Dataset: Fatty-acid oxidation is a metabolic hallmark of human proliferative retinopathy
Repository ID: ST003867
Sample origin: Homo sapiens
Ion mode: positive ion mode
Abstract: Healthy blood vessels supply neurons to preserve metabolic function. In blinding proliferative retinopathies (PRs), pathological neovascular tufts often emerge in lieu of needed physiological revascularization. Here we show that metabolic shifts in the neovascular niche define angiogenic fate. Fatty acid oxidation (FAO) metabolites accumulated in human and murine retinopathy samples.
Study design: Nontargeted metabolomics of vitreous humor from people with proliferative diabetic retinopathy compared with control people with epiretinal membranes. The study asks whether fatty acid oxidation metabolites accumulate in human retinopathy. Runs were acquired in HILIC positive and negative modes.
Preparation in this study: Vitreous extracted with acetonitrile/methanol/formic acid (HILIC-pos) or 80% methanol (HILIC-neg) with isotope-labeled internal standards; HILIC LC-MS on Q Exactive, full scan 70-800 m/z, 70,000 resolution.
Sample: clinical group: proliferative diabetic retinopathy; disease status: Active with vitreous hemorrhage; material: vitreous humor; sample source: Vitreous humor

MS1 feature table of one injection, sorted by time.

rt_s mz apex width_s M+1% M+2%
210 205.097 1.5e5 16 - -
211 192.102 1.4e5 14 - -
211 139.988 2.9e5 43 - -
211 159.046 2.1e5 15 - -
212 219.113 1.4e5 15 - -
212 214.084 1.1e5 30 - -
212 209.129 1.3e5 15 - -
212 326.125 1.3e5 9 - -
213 144.066 2.5e5 16 - -
213 208.064 2.4e5 13 - -
213 228.196 1.6e6 55 - -
214 265.108 5.3e5 15 - -
214 254.102 3.7e5 15 15 -
214 123.080 1.3e5 16 - -
215 146.081 4.7e5 15 - -
215 272.060 4.2e5 16 - -
215 212.001 2.8e5 18 - -
215 237.023 1.9e5 16 - -
215 208.097 1.3e5 15 - -
215 263.076 1.1e5 26 - -
216 325.249 1.3e5 16 - -
216 271.064 1.0e5 16 - -
216 114.055 3.6e5 14 - -
216 181.061 1.6e5 18 - -
216 351.066 1.4e5 16 - -
217 86.060 1.1e6 16 5 -
217 74.060 9.6e5 12 - -
217 345.110 4.7e5 16 - -
217 156.077 2.5e5 17 - -
217 512.416 1.0e5 27 - -
217 590.427 1.0e5 15 - -
218 156.102 6.2e5 14 - -
218 211.071 4.8e5 17 - -
218 159.051 4.4e5 19 - -
218 157.061 3.5e5 18 - -
218 227.139 1.8e5 17 - -
218 344.114 1.3e5 16 - -
218 245.983 1.2e5 39 - -
218 229.082 1.0e6 17 - -
218 133.050 8.5e5 18 5 -
218 230.012 6.3e5 18 - -
218 116.045 2.9e5 18 - -
219 112.076 3.1e5 14 - -
219 269.074 1.4e5 16 - -
220 666.133 1.9e5 8 - -
220 184.006 1.7e5 19 - -
221 667.140 1.6e5 6 42 -
221 174.957 1.1e5 59 - -
221 669.180 1.3e6 5 39 30
221 614.182 5.8e5 6 36 -
221 324.146 3.1e5 15 - -
221 632.172 1.7e5 6 34 -
221 197.067 1.5e5 19 - -
221 649.151 1.5e5 6 41 -
222 697.212 1.8e5 6 37 29
222 105.037 2.4e5 11 - -
222 514.219 2.2e5 26 - -
222 251.078 9.8e4 15 - -
223 137.046 2.1e5 15 - -
223 208.099 1.9e5 10 - -
223 188.092 9.9e4 24 - -
224 197.129 7.3e5 13 10 -
224 116.054 3.1e5 17 - -
225 482.405 1.4e5 51 35 -
225 132.102 1.0e5 15 - -
226 147.076 1.5e5 13 - -
227 206.102 1.5e5 15 - -
227 129.066 4.7e5 12 - -
227 116.071 2.6e5 13 - -
229 153.041 8.7e5 14 6 -
229 213.160 1.0e5 45 - -
230 165.066 1.0e5 10 - -
231 302.124 2.6e5 18 15 -
231 295.119 1.1e5 9 - -
231 197.989 3.6e5 83 - -
231 132.066 2.8e5 10 - -
231 198.062 2.3e5 15 - -
232 169.097 3.4e5 10 - -
232 296.115 3.9e5 12 11 -
233 123.055 1.2e6 9 - -
233 90.055 6.2e5 11 - -
233 302.071 2.5e5 12 - -
234 140.071 2.9e5 11 - -
235 144.066 3.8e5 13 - -
235 157.097 3.4e5 11 - -
235 162.076 4.2e5 13 - -
235 174.113 3.8e5 9 - -
235 241.093 3.7e5 10 10 -
236 139.087 1.3e5 10 - -
236 142.086 1.1e5 17 - -
236 206.139 2.4e5 10 - -
236 126.055 2.0e5 16 - -
236 556.442 1.1e5 22 - -
237 183.051 5.4e5 20 7 -
237 347.124 2.7e5 17 - -
237 130.086 2.6e5 13 - -
237 348.108 1.1e5 16 - -
237 148.060 4.5e5 6 - -
237 171.088 3.5e5 14 - -
237 191.066 1.7e5 13 - -
237 201.123 1.3e5 12 - -
237 216.159 1.1e5 20 - -
238 199.083 4.0e5 14 - -
239 341.998 3.1e5 29 - -
239 133.086 2.6e5 13 - -
239 185.129 1.8e5 9 - -
239 206.066 1.0e5 6 - -
240 89.060 7.5e5 13 - -
240 540.447 1.1e5 41 - -
240 258.055 1.0e5 9 - -
241 213.098 7.9e5 21 9 -
241 168.123 1.8e5 11 - -
241 366.067 3.4e5 2 - -
241 148.060 3.3e5 7 - -
241 185.103 2.6e5 16 - -
241 173.078 2.1e5 12 - -
242 152.100 2.0e5 11 - -
242 634.453 1.3e5 10 - -
242 151.168 7.2e5 10 - -
243 526.432 1.7e5 43 - -
243 288.950 1.3e5 25 - -
243 245.069 1.2e5 3 - -
244 146.063 1.8e6 8 7 -
244 129.055 1.6e5 17 - -
244 347.083 1.4e5 12 - -
244 250.093 2.5e5 10 - -
244 245.070 1.5e5 4 - -
244 257.955 1.1e5 31 - -
245 129.037 1.4e5 7 - -
245 209.050 1.3e5 4 - -
245 209.060 1.0e5 7 - -
245 202.071 1.5e5 14 - -
246 429.129 3.1e5 16 - -
246 147.067 1.3e5 8 - -
246 349.051 1.1e5 12 - -
247 366.067 1.7e6 4 - -
247 86.060 4.3e5 11 - -
247 113.035 2.1e5 12 - -
247 348.055 1.7e5 2 - -
247 124.087 1.2e6 47 - -
247 214.084 1.2e5 19 - -
247 225.050 1.1e5 14 - -
248 411.119 4.8e5 16 24 -
248 115.050 4.5e5 9 10 -
248 162.055 2.4e5 20 - -
248 245.082 1.7e5 14 - -
248 584.474 1.2e5 15 - -
249 448.051 1.0e5 36 - -
249 83.060 1.2e6 52 - -
249 118.086 5.7e5 14 - -
249 139.050 5.1e5 11 9 -
249 213.052 5.0e5 12 - -
249 340.047 2.2e5 49 - -
249 570.458 1.7e5 49 - -
249 169.061 1.2e5 11 - -
250 121.040 4.5e5 8 - -
250 338.050 3.0e5 52 - -
250 446.054 1.7e5 36 - -
250 179.041 1.5e5 24 - -
250 181.061 1.1e5 15 - -
250 285.047 1.0e5 41 - -
251 125.035 8.2e5 9 6 -
251 342.044 1.1e5 43 - -
251 227.066 9.5e5 14 - -
251 214.180 3.9e5 9 13 -
251 245.070 2.7e5 8 - -
251 246.074 2.5e5 13 - -
251 133.061 2.2e5 9 - -
251 141.066 1.3e5 11 - -
251 170.970 1.3e5 29 - -
251 245.085 1.1e5 11 - -
252 167.045 4.3e5 13 - -
252 80.948 2.4e5 10 - -
252 169.031 1.9e5 4 - -
252 209.051 1.9e5 13 - -
252 283.033 1.6e5 2 - -
252 214.084 1.5e5 11 - -
252 628.500 1.3e5 15 - -
252 74.096 1.2e6 53 - -
252 210.053 1.8e5 14 - -
252 209.062 1.6e5 3 - -
252 147.076 1.5e5 9 - -
253 227.212 2.8e5 18 20 -
253 193.061 1.3e5 11 - -
253 118.065 1.2e6 3 - -
253 223.071 2.9e5 12 - -
253 112.039 1.1e5 14 - -
254 191.045 1.6e6 14 8 -
254 144.066 8.8e5 14 - -
254 259.093 5.6e5 13 12 -
254 139.075 2.4e5 10 - -
254 151.050 1.7e5 14 - -
254 336.053 1.7e5 47 - -
254 401.964 1.2e5 14 - -
254 156.102 4.8e5 9 - -
254 270.218 2.0e5 12 - -
254 444.057 1.7e5 34 - -
254 600.468 1.4e5 12 - -
254 655.316 1.0e5 5 - -
255 204.087 4.0e5 16 - -
